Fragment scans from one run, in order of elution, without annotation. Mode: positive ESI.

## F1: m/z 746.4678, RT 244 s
peak_mz <- c(132.080, 245.167, 410.229, 273.162, 357.207, 432.223, 235.063, 743.874, 121.067, 122.071, 372.927, 243.151, 359.211, 443.855)
rel_int <- c(100, 71, 42, 42, 36, 35, 32, 28, 26, 25, 24, 22, 22, 22)

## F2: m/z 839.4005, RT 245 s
peak_mz <- c(430.175, 431.178, 432.224, 433.231)
rel_int <- c(100, 34, 20, 5)

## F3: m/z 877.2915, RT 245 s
peak_mz <- c(470.115, 472.115, 471.116, 473.118, 402.081, 453.102, 430.175, 454.120, 458.239, 334.349, 344.040, 370.406, 435.093, 303.724)
rel_int <- c(100, 51, 22, 13, 7, 7, 5, 5, 5, 4, 4, 4, 4, 4)

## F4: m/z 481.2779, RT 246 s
peak_mz <- c(283.101, 241.089, 255.102, 112.076, 243.098, 115.933, 342.149, 158.104, 340.164, 256.102, 376.027, 179.897, 200.102, 212.957)
rel_int <- c(100, 91, 91, 82, 52, 47, 44, 42, 42, 39, 39, 39, 39, 39)

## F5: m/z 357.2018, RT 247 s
peak_mz <- c(241.089, 113.010, 144.080, 199.070, 153.859, 313.204, 341.160, 275.900, 132.080, 332.822, 255.093, 282.117, 201.077, 242.088)
rel_int <- c(100, 24, 22, 20, 18, 18, 18, 18, 17, 17, 16, 16, 16, 16)

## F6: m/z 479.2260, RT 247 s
peak_mz <- c(241.087, 283.095, 112.075, 213.084, 165.882, 131.053, 255.101, 313.183, 411.178, 285.874, 191.053, 366.098, 477.325, 112.045)
rel_int <- c(100, 51, 51, 23, 18, 17, 16, 14, 14, 13, 13, 13, 13, 13)

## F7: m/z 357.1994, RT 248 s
peak_mz <- c(241.088, 255.100, 167.085, 236.870, 254.874, 276.896, 340.165, 254.217, 245.163, 213.088, 242.090, 282.107, 227.094, 283.117)
rel_int <- c(100, 20, 17, 16, 15, 14, 14, 13, 13, 12, 11, 11, 11, 9)

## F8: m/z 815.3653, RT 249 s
peak_mz <- c(340.154, 408.193, 409.198, 283.098, 341.156, 284.096, 241.089, 553.805, 466.159, 282.134, 193.778, 273.825, 431.166, 531.836)
rel_int <- c(100, 63, 32, 23, 23, 9, 9, 7, 7, 6, 6, 6, 6, 5)

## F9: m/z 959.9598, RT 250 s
peak_mz <- c(430.176, 433.243, 132.992, 430.092, 868.999, 639.730, 181.085, 826.977, 958.064, 553.318, 516.796, 229.997, 410.826, 877.127)
rel_int <- c(100, 78, 60, 51, 50, 49, 48, 48, 44, 43, 41, 40, 40, 37)

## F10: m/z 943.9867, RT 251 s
peak_mz <- c(430.173, 432.215, 943.987, 639.901, 710.089, 432.171, 573.790, 489.164, 890.078, 881.867, 370.938, 220.933, 467.793, 584.923)
rel_int <- c(100, 42, 40, 33, 27, 27, 24, 22, 22, 22, 21, 21, 21, 20)

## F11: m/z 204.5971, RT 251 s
peak_mz <- c(198.067, 185.094, 129.069, 128.061, 152.066, 170.071, 197.059, 199.071, 157.066, 115.056, 127.055, 182.074, 146.819, 117.072)
rel_int <- c(100, 79, 61, 57, 54, 52, 50, 41, 40, 40, 38, 38, 36, 35)

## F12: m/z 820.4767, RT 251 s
peak_mz <- c(121.064, 273.160, 408.189, 340.156, 410.244, 245.163, 132.080, 122.067, 341.160, 409.188, 432.230, 241.091, 342.165, 283.108)
rel_int <- c(100, 77, 77, 73, 66, 64, 46, 40, 40, 38, 34, 32, 32, 29)

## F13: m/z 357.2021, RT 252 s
peak_mz <- c(357.206, 163.035, 355.227, 330.781, 121.065, 130.061, 339.012, 127.044, 147.113, 140.991, 193.925, 295.073, 124.993, 275.154)
rel_int <- c(100, 25, 25, 24, 23, 23, 23, 21, 21, 20, 20, 19, 19, 19)

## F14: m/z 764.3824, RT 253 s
peak_mz <- c(430.174, 432.226, 431.174, 427.912, 273.157, 133.981, 299.214, 433.177, 158.959, 383.217, 251.177, 357.210, 455.109, 340.168)
rel_int <- c(100, 45, 25, 20, 18, 16, 16, 16, 15, 15, 15, 15, 14, 14)

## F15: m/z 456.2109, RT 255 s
peak_mz <- c(241.085, 283.096, 282.110, 341.163, 340.156, 242.089, 266.140, 235.888, 160.070, 235.035, 213.081, 283.902, 135.084, 143.083)
rel_int <- c(100, 35, 27, 27, 25, 23, 18, 17, 17, 16, 16, 15, 15, 14)

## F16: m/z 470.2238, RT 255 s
peak_mz <- c(241.087, 283.093, 342.156, 242.087, 340.152, 282.108, 200.910, 256.118, 276.122, 321.004, 339.888, 341.161, 316.899, 344.033)
rel_int <- c(100, 63, 54, 50, 43, 43, 33, 27, 26, 24, 20, 20, 19, 19)

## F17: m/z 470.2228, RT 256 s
peak_mz <- c(241.087, 341.161, 340.157, 282.111, 283.095, 213.091, 151.077, 180.948, 366.925, 217.087, 211.100, 121.063, 150.969, 199.089)
rel_int <- c(100, 28, 27, 21, 20, 10, 7, 7, 6, 6, 6, 6, 6, 6)

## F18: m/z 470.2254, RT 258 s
peak_mz <- c(241.086, 340.155, 242.089, 341.158, 282.115, 255.116, 283.100, 284.108, 284.098, 182.983, 283.135, 296.861, 374.039, 131.067)
rel_int <- c(100, 66, 63, 33, 31, 25, 21, 20, 18, 16, 16, 15, 15, 15)

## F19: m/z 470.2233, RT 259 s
peak_mz <- c(241.087, 340.156, 283.098, 242.091, 255.103, 282.114, 341.155, 213.093, 256.104, 284.103)
rel_int <- c(100, 35, 31, 26, 16, 14, 13, 11, 6, 6)

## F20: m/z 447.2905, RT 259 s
peak_mz <- c(447.294, 156.064, 196.991, 114.057, 305.840, 143.009, 193.861, 261.099, 213.114, 273.183, 441.828, 176.894)
rel_int <- c(100, 19, 17, 15, 15, 13, 13, 12, 12, 10, 10, 8)

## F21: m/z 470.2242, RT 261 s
peak_mz <- c(241.084, 340.152, 283.098, 242.087, 341.160, 282.114, 255.104, 213.091, 342.170, 243.098, 255.145, 227.190, 128.958, 307.199)
rel_int <- c(100, 39, 29, 25, 20, 14, 13, 9, 7, 7, 6, 6, 6, 6)

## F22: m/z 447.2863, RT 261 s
peak_mz <- c(142.068, 329.143, 217.046, 361.198, 366.879, 298.103, 357.169, 416.185, 189.047, 200.919, 107.966, 299.004, 257.123, 354.965)
rel_int <- c(100, 89, 87, 82, 72, 70, 70, 70, 66, 64, 62, 61, 56, 56)

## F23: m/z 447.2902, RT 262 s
peak_mz <- c(362.110, 310.908, 218.956, 412.365, 401.134, 264.953, 445.168, 281.108, 445.378, 296.823, 132.082, 218.050, 445.273, 338.902)
rel_int <- c(100, 92, 73, 73, 63, 60, 60, 58, 55, 48, 47, 47, 47, 45)

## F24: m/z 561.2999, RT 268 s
peak_mz <- c(121.064, 232.118, 231.061, 346.288, 373.023, 386.825, 197.095, 400.066, 336.791, 367.954, 214.135, 558.325, 213.097, 259.149)
rel_int <- c(100, 29, 28, 27, 27, 27, 24, 24, 23, 22, 21, 20, 19, 19)

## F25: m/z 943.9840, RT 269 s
peak_mz <- c(943.978, 854.714, 623.723, 676.971, 727.436, 868.314, 943.993, 646.074, 699.695, 747.183, 266.812, 377.909, 418.902, 495.896)
rel_int <- c(100, 68, 38, 37, 37, 37, 37, 36, 34, 33, 32, 31, 30, 27)

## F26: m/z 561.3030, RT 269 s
peak_mz <- c(121.062, 321.111, 479.236, 259.140, 558.367, 331.161, 477.186, 421.227, 559.327, 146.061, 512.169, 215.036, 250.085, 396.236)
rel_int <- c(100, 55, 50, 48, 48, 46, 44, 43, 43, 42, 41, 38, 38, 38)

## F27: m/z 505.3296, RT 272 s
peak_mz <- c(505.336, 411.093, 393.398, 309.092, 340.212, 299.087, 451.980, 478.922, 312.151, 314.858, 376.792, 278.864, 364.268, 343.188)
rel_int <- c(100, 23, 21, 18, 17, 16, 14, 14, 12, 12, 12, 11, 11, 10)

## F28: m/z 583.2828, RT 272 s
peak_mz <- c(583.286, 331.172, 169.057, 300.113, 228.100, 122.963, 465.326, 325.316, 377.167, 367.352, 521.077, 418.200, 504.764, 269.119)
rel_int <- c(100, 30, 25, 25, 25, 24, 23, 23, 21, 21, 21, 20, 20, 20)

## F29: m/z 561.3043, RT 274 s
peak_mz <- c(121.064, 146.059, 122.070, 259.145, 130.063, 107.048, 196.118, 362.155, 132.069, 135.007, 351.211, 398.215, 179.002, 457.106)
rel_int <- c(100, 45, 32, 32, 23, 22, 22, 22, 20, 20, 20, 20, 19, 19)

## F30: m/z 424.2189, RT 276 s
peak_mz <- c(121.064, 106.041, 210.224, 122.070, 237.032, 292.120, 301.083, 148.922, 213.111, 123.071, 226.938, 132.085, 221.943, 246.920)
rel_int <- c(100, 14, 13, 13, 13, 12, 12, 11, 11, 11, 11, 10, 10, 10)

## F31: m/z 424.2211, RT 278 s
peak_mz <- c(121.065, 122.069, 146.057, 259.140, 299.162, 147.166, 110.021, 259.044, 95.892, 121.125, 147.060, 313.161, 241.083, 128.049)
rel_int <- c(100, 22, 14, 8, 7, 6, 6, 6, 6, 6, 6, 6, 5, 5)

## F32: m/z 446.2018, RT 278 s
peak_mz <- c(446.203, 222.968, 121.059, 163.147, 190.116, 336.985, 413.987, 285.958, 260.061, 186.927, 228.927, 309.072, 410.306, 135.038)
rel_int <- c(100, 42, 41, 33, 33, 33, 31, 30, 29, 29, 28, 26, 26, 24)

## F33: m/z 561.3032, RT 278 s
peak_mz <- c(121.064, 146.063, 259.146, 241.094, 206.155, 544.287, 549.808, 397.239, 243.154, 122.069, 124.076, 311.137, 461.509, 119.003)
rel_int <- c(100, 34, 24, 21, 21, 21, 20, 20, 20, 19, 18, 18, 18, 17)

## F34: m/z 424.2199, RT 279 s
peak_mz <- c(121.065, 146.059, 122.069, 211.012, 121.104, 169.920, 118.000, 189.056, 147.060, 129.053, 341.185, 135.084, 262.828, 123.065)
rel_int <- c(100, 24, 21, 6, 6, 5, 5, 5, 5, 5, 4, 4, 4, 4)

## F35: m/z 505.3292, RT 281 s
peak_mz <- c(503.312, 505.329, 250.176, 307.880, 381.816, 143.105, 251.162, 190.009, 268.104, 398.031, 462.844, 427.829, 384.071, 356.075)
rel_int <- c(100, 69, 63, 40, 39, 38, 37, 36, 36, 36, 36, 35, 33, 32)

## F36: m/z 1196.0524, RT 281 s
peak_mz <- c(275.069, 276.073, 277.079, 391.852, 238.773, 359.226, 186.133, 274.148, 731.974, 322.114, 531.299, 808.617, 944.010, 948.081)
rel_int <- c(100, 37, 16, 14, 12, 12, 11, 11, 11, 10, 10, 10, 10, 10)

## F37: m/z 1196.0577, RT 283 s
peak_mz <- c(275.067, 276.071, 277.076, 234.953, 772.005, 855.378, 944.010, 132.988, 278.964, 682.258, 1180.440, 365.116, 770.661, 323.112)
rel_int <- c(100, 12, 10, 9, 7, 7, 7, 7, 7, 7, 7, 6, 6, 6)

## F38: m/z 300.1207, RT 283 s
peak_mz <- c(241.092, 165.051, 169.065, 234.103, 212.992, 104.056, 222.902, 255.104, 141.067, 265.053, 213.082)
rel_int <- c(100, 46, 42, 36, 35, 33, 30, 30, 29, 27, 23)

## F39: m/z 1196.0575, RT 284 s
peak_mz <- c(275.068, 276.076, 623.589, 725.409, 730.747, 1154.151, 688.803, 181.951, 134.996, 280.215, 911.673, 218.879, 248.236, 250.178)
rel_int <- c(100, 25, 16, 14, 14, 14, 14, 13, 13, 13, 13, 12, 12, 12)

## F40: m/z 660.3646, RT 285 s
peak_mz <- c(433.181, 434.194, 435.195, 179.023, 385.187, 589.119, 121.070, 223.057, 276.244, 305.189, 585.381, 367.893, 341.847, 424.772)
rel_int <- c(100, 19, 16, 15, 12, 12, 11, 11, 11, 10, 10, 10, 10, 9)

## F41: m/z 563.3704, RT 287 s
peak_mz <- c(460.346, 115.056, 250.174, 336.123, 338.111, 351.960, 433.179, 216.050, 311.052, 255.097, 337.003, 551.779, 123.941, 385.066)
rel_int <- c(100, 86, 84, 77, 77, 75, 75, 68, 66, 64, 64, 64, 63, 63)

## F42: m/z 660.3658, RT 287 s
peak_mz <- c(433.184, 226.956, 280.908, 147.123, 472.930, 434.166, 492.145, 652.510, 432.171, 443.968, 446.404, 285.773, 476.208, 551.345)
rel_int <- c(100, 45, 38, 36, 35, 35, 33, 33, 32, 31, 28, 28, 27, 27)

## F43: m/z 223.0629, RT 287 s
peak_mz <- c(192.003, 180.984, 111.048, 110.906, 208.025, 191.005, 207.041, 108.082, 209.115, 167.062, 151.050, 206.990, 209.022, 145.935)
rel_int <- c(100, 62, 59, 52, 51, 49, 48, 47, 46, 43, 42, 36, 35, 31)

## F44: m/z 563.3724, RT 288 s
peak_mz <- c(563.378, 385.832, 336.116, 429.288, 220.940, 344.786, 177.113, 347.167, 370.835, 487.348, 274.167, 129.055, 272.046, 336.240)
rel_int <- c(100, 7, 6, 6, 6, 6, 6, 6, 6, 6, 5, 5, 5, 5)

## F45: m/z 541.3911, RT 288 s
peak_mz <- c(386.477, 452.497, 366.905, 363.729, 336.069, 123.120, 339.390, 123.096, 244.889, 424.969, 493.130, 226.953, 232.923, 131.048)
rel_int <- c(100, 56, 53, 50, 48, 46, 46, 44, 43, 43, 43, 42, 41, 40)

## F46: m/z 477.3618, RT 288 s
peak_mz <- c(250.179, 251.183, 302.220, 416.969, 211.019, 308.876, 301.073, 186.927, 213.992, 269.194, 475.292, 258.932, 321.218, 231.861)
rel_int <- c(100, 29, 12, 12, 11, 11, 11, 10, 10, 10, 10, 9, 9, 9)

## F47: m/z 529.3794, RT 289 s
peak_mz <- c(140.141, 342.263, 368.126, 414.121, 247.067, 305.141, 221.748, 203.083, 245.821, 137.093, 286.193, 124.120, 199.151, 309.912)
rel_int <- c(100, 71, 56, 55, 54, 51, 47, 46, 45, 43, 41, 40, 40, 39)

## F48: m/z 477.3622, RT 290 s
peak_mz <- c(250.178, 251.183, 105.070, 407.192, 269.847, 315.154, 149.941, 436.220, 321.882, 242.909, 252.177, 290.906, 142.085, 371.237)
rel_int <- c(100, 19, 14, 14, 13, 13, 12, 12, 12, 11, 11, 11, 10, 10)

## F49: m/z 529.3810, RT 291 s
peak_mz <- c(123.118, 342.261, 375.417, 483.396, 291.208, 415.974, 355.118, 343.287, 409.162, 400.731, 201.159, 490.133, 527.310, 430.093)
rel_int <- c(100, 82, 73, 55, 53, 51, 50, 49, 49, 48, 47, 47, 47, 45)

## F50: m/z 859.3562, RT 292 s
peak_mz <- c(430.187, 374.125, 431.191, 156.066, 375.128, 219.067, 274.113, 315.122, 474.153, 220.070, 259.059, 128.070, 240.199, 376.137)
rel_int <- c(100, 71, 46, 27, 25, 23, 17, 11, 11, 10, 10, 8, 7, 6)

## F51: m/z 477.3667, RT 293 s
peak_mz <- c(250.183, 374.130, 251.179, 416.124, 159.037, 380.133, 419.072, 98.054, 128.069, 156.066, 474.133, 326.077, 309.120, 431.079)
rel_int <- c(100, 63, 39, 33, 31, 29, 28, 27, 27, 27, 26, 25, 25, 25)

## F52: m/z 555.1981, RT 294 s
peak_mz <- c(555.202, 474.175, 149.085, 453.153, 381.419, 387.428, 248.986, 324.078, 430.010, 215.135, 275.018, 426.121, 326.063, 374.158)
rel_int <- c(100, 20, 20, 18, 18, 17, 15, 15, 15, 15, 15, 14, 14, 14)

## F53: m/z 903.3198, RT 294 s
peak_mz <- c(474.151, 160.037, 475.160, 452.176, 202.046, 476.156, 418.085, 453.170, 664.184, 384.699, 219.069, 420.708, 308.743, 454.073)
rel_int <- c(100, 26, 24, 18, 18, 13, 12, 12, 10, 10, 9, 9, 9, 9)

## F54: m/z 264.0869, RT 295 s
peak_mz <- c(156.023, 121.035, 233.077, 146.072, 149.065, 133.022, 147.025, 219.068, 115.058, 182.061, 231.067, 138.017, 144.020, 190.058)
rel_int <- c(100, 51, 46, 45, 45, 43, 43, 43, 41, 41, 40, 39, 39, 37)

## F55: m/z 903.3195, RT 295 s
peak_mz <- c(474.152, 452.171, 160.035, 475.154, 418.094, 158.023, 453.174, 201.033, 476.163, 473.822, 222.024, 457.081, 474.228, 260.915)
rel_int <- c(100, 18, 17, 16, 14, 8, 8, 7, 7, 6, 6, 6, 6, 5)

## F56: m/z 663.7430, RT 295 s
peak_mz <- c(452.171, 374.125, 430.188, 453.170, 486.145, 430.085, 156.067, 219.066, 375.126, 412.075, 468.131, 448.094, 259.057, 413.068)
rel_int <- c(100, 47, 42, 30, 28, 26, 24, 23, 21, 19, 18, 17, 13, 11)

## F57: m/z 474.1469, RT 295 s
peak_mz <- c(160.031, 158.024, 474.149, 259.060, 418.085, 202.042, 156.085, 179.983, 208.988, 428.033, 192.075, 157.987, 233.056, 250.173)
rel_int <- c(100, 96, 82, 61, 47, 39, 35, 35, 34, 32, 31, 30, 30, 30)

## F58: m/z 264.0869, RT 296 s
peak_mz <- c(156.028, 165.028, 129.009, 172.033, 219.070, 249.052, 142.189, 235.096, 176.994, 178.035, 107.999, 147.017, 191.064, 203.029)
rel_int <- c(100, 51, 49, 49, 49, 40, 36, 34, 33, 33, 30, 30, 30, 28)

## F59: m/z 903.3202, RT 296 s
peak_mz <- c(474.152, 452.172, 475.157, 160.037, 220.933, 563.014, 201.038, 473.944, 430.177, 397.114, 476.162, 202.053, 408.763, 107.085)
rel_int <- c(100, 54, 51, 21, 18, 15, 13, 13, 12, 12, 12, 12, 11, 11)

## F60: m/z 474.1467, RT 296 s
peak_mz <- c(160.037, 116.993, 158.020, 156.064, 201.044, 259.063, 155.952, 108.080, 158.047, 202.040, 219.062, 376.143, 446.046, 245.116)
rel_int <- c(100, 99, 93, 91, 91, 66, 58, 57, 48, 47, 46, 46, 46, 45)

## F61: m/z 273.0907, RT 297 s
peak_mz <- c(165.030, 147.020, 156.024, 219.069, 163.078, 190.064, 121.026, 201.067, 138.017, 142.030, 124.023, 174.033, 196.048, 265.033)
rel_int <- c(100, 92, 83, 71, 60, 49, 45, 41, 40, 40, 39, 39, 36, 36)

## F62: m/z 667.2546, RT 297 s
peak_mz <- c(452.166, 453.163, 453.202, 486.139, 430.182, 128.958, 431.178, 335.066, 424.144, 219.068, 138.057, 452.215, 157.073, 302.030)
rel_int <- c(100, 59, 46, 41, 38, 33, 32, 30, 30, 29, 28, 28, 28, 27)

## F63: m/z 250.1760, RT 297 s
peak_mz <- c(121.033, 196.983, 234.941, 146.111, 197.002)
rel_int <- c(100, 88, 66, 62, 21)

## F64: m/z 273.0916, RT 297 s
peak_mz <- c(165.033, 219.068, 162.028, 156.021, 190.059, 128.029, 251.031, 147.038, 129.006, 151.035, 159.017, 173.063, 134.006, 101.015)
rel_int <- c(100, 83, 79, 68, 60, 43, 43, 42, 41, 40, 40, 40, 39, 38)

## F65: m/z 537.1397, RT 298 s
peak_mz <- c(158.018, 474.144, 279.808, 116.992, 134.059, 418.087, 158.047, 233.029, 430.214, 319.099, 202.057, 332.259, 125.029, 233.050)
rel_int <- c(100, 58, 52, 50, 48, 48, 47, 46, 46, 44, 43, 43, 42, 42)

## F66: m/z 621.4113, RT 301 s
peak_mz <- c(621.417, 563.377, 407.091, 155.066, 370.172, 272.870, 271.176, 484.364, 153.089, 104.072, 373.784, 449.690, 383.875, 195.096)
rel_int <- c(100, 12, 9, 9, 9, 9, 9, 9, 8, 8, 8, 8, 8, 8)

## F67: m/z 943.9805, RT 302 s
peak_mz <- c(943.990, 558.964, 558.799, 245.998, 107.970, 410.036, 422.800, 601.970, 367.828, 533.861, 684.661, 453.907, 750.756, 551.834)
rel_int <- c(100, 41, 36, 34, 33, 33, 29, 29, 26, 26, 26, 22, 22, 22)

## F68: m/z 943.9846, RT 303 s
peak_mz <- c(943.984, 313.182, 751.902, 282.953, 383.856, 619.025, 816.696, 869.857, 883.103, 789.147, 763.726, 586.793, 727.710, 813.685)
rel_int <- c(100, 42, 40, 39, 39, 37, 37, 32, 31, 28, 27, 26, 26, 25)

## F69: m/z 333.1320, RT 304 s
peak_mz <- c(277.072, 191.069, 249.077, 190.060, 333.133, 241.867, 163.078, 289.086, 105.033, 249.133, 250.083, 140.915, 121.066, 173.060)
rel_int <- c(100, 29, 24, 17, 16, 15, 14, 14, 14, 13, 13, 12, 12, 12)

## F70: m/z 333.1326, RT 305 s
peak_mz <- c(190.064, 277.075, 249.080, 191.070, 161.056, 163.074, 219.063, 182.050, 145.100, 172.059, 278.073, 165.062, 175.036, 203.912)
rel_int <- c(100, 79, 57, 46, 44, 30, 29, 27, 26, 26, 26, 25, 24, 23)

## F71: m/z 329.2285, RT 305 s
peak_mz <- c(253.060, 174.096, 201.114, 240.921, 199.036, 213.102, 242.100, 298.959, 163.043, 201.021, 320.270)
rel_int <- c(100, 98, 96, 87, 81, 79, 72, 68, 49, 26, 11)

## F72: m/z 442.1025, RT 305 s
peak_mz <- c(215.071, 128.061, 166.041, 185.063, 154.049, 181.053, 118.060, 187.074, 128.103, 292.198, 183.037, 249.143, 137.014, 440.327)
rel_int <- c(100, 83, 79, 66, 59, 50, 39, 39, 37, 36, 35, 33, 32, 32)

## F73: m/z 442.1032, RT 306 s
peak_mz <- c(166.038, 211.806, 128.042, 131.073, 185.054, 105.074, 215.071, 243.067, 168.044, 275.015, 323.205, 203.063, 141.007, 103.060)
rel_int <- c(100, 36, 34, 34, 31, 30, 30, 30, 29, 28, 27, 26, 24, 22)

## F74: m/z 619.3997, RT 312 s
peak_mz <- c(619.395, 177.071, 250.877, 120.965, 584.538, 540.772, 228.091, 266.874, 252.914, 340.075, 153.807, 297.083, 345.193, 365.975)
rel_int <- c(100, 66, 60, 57, 57, 56, 54, 52, 49, 47, 46, 46, 44, 44)

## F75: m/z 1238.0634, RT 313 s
peak_mz <- c(317.078, 318.081, 148.000, 848.980, 922.304, 717.438, 107.023, 598.718, 943.911, 943.997, 103.853, 319.085, 565.122, 712.966)
rel_int <- c(100, 25, 12, 10, 10, 10, 10, 9, 9, 9, 8, 8, 8, 8)

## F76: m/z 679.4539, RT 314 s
peak_mz <- c(679.459, 317.077, 534.243, 318.082, 318.154, 325.028, 211.855, 624.513, 236.977, 397.054, 514.816, 225.130, 196.087, 338.997)
rel_int <- c(100, 15, 14, 12, 12, 12, 11, 11, 11, 10, 10, 9, 9, 9)

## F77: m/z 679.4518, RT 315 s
peak_mz <- c(679.459, 317.077, 318.084, 598.172, 673.258, 331.070, 153.082, 176.973, 332.862, 664.353, 105.867, 325.021, 285.040, 429.308)
rel_int <- c(100, 42, 12, 7, 6, 6, 6, 6, 5, 5, 5, 5, 5, 5)

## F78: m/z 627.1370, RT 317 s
peak_mz <- c(333.050, 334.049, 293.066, 591.977, 616.057, 241.075, 315.338, 319.814, 254.090, 266.026, 197.976, 606.519, 289.049, 333.182)
rel_int <- c(100, 54, 20, 20, 20, 19, 19, 19, 18, 17, 16, 16, 16, 16)

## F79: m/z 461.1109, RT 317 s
peak_mz <- c(272.061, 273.064, 155.025, 281.062, 274.065, 164.032, 146.015, 264.065, 275.068, 253.088)
rel_int <- c(100, 15, 12, 10, 9, 7, 6, 5, 5, 4)

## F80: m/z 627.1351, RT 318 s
peak_mz <- c(333.054, 625.036, 335.063, 157.959, 137.065, 322.708, 436.132, 337.111, 606.516, 334.048, 356.064, 449.002, 604.322, 406.116)
rel_int <- c(100, 29, 26, 26, 25, 25, 24, 23, 23, 23, 22, 22, 21, 20)

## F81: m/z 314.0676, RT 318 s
peak_mz <- c(146.022, 164.029, 272.061, 281.064, 155.039, 107.103, 182.048, 159.042, 253.028, 254.091, 175.030, 177.044, 282.074, 273.061)
rel_int <- c(100, 99, 93, 59, 45, 37, 37, 35, 34, 34, 30, 30, 30, 30)

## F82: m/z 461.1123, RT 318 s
peak_mz <- c(272.060, 281.065, 216.972, 289.188, 331.966, 273.067, 355.182, 132.014, 458.265, 173.042, 135.932, 293.059, 353.055, 354.043)
rel_int <- c(100, 37, 18, 18, 18, 18, 18, 17, 16, 16, 15, 15, 15, 15)

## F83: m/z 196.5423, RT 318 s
peak_mz <- c(146.020, 120.956, 170.972, 182.082, 155.026, 156.039, 164.026, 168.064, 129.035, 141.026, 173.037, 138.966, 156.957, 138.111)
rel_int <- c(100, 67, 60, 55, 52, 52, 52, 52, 51, 51, 49, 47, 45, 28)

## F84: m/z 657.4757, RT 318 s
peak_mz <- c(624.997, 202.213, 145.083, 365.184, 117.092, 176.133, 185.043, 295.049, 353.186, 177.113, 365.135, 293.144, 233.175, 414.056)
rel_int <- c(100, 57, 56, 55, 49, 48, 48, 47, 45, 44, 44, 43, 40, 40)

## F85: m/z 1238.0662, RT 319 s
peak_mz <- c(317.080, 318.084, 879.688, 161.094, 596.986, 935.693, 318.353, 112.060, 371.168, 298.911, 489.244, 315.162, 316.332, 273.147)
rel_int <- c(100, 19, 11, 9, 9, 8, 7, 7, 7, 7, 6, 6, 6, 6)

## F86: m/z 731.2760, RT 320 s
peak_mz <- c(437.194, 420.880, 565.126, 310.957, 128.956, 439.193, 389.775, 424.308, 371.157, 423.206, 478.343, 435.209, 199.148, 286.123)
rel_int <- c(100, 21, 19, 16, 15, 15, 14, 14, 14, 14, 14, 13, 13, 13)

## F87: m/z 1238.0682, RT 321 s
peak_mz <- c(317.075, 554.963, 740.729, 1209.992, 411.779, 437.205, 538.138, 679.059, 318.076, 226.962, 253.795, 1196.316, 785.930, 785.841)
rel_int <- c(100, 39, 35, 31, 30, 30, 30, 30, 27, 27, 27, 27, 25, 24)

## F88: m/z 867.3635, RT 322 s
peak_mz <- c(453.169, 454.172, 455.158, 133.914, 372.331, 317.782, 249.976, 452.861, 456.202, 624.270, 346.844, 559.186)
rel_int <- c(100, 32, 18, 5, 5, 5, 5, 5, 5, 4, 4, 4)

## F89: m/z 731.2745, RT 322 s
peak_mz <- c(437.194, 438.195, 439.208, 303.124, 255.281, 232.100, 437.143, 421.406, 437.771, 381.205, 420.847, 624.897, 404.317, 453.174)
rel_int <- c(100, 22, 13, 12, 8, 7, 7, 7, 7, 6, 6, 6, 6, 6)

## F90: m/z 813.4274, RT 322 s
peak_mz <- c(243.151, 173.073, 121.065, 810.961, 241.136, 438.191, 565.099, 647.056, 401.959, 692.941, 437.183, 402.362, 518.241, 371.199)
rel_int <- c(100, 66, 64, 47, 45, 43, 42, 38, 36, 36, 35, 34, 33, 32)

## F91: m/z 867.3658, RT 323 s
peak_mz <- c(453.165, 454.171, 455.167, 171.110, 609.288, 175.050, 488.834, 687.111, 298.980, 398.384, 731.871, 454.225, 384.878, 437.187)
rel_int <- c(100, 33, 24, 12, 10, 10, 10, 9, 9, 9, 9, 9, 8, 8)

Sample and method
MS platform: maXis
Run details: material: natural product library compound MLS001157935; method: Bruker maXis qTOF, positive ESI, C18 reversed phase LC-MS/MS; run type: standard
Dataset: NIH Natural Products Library
Accession: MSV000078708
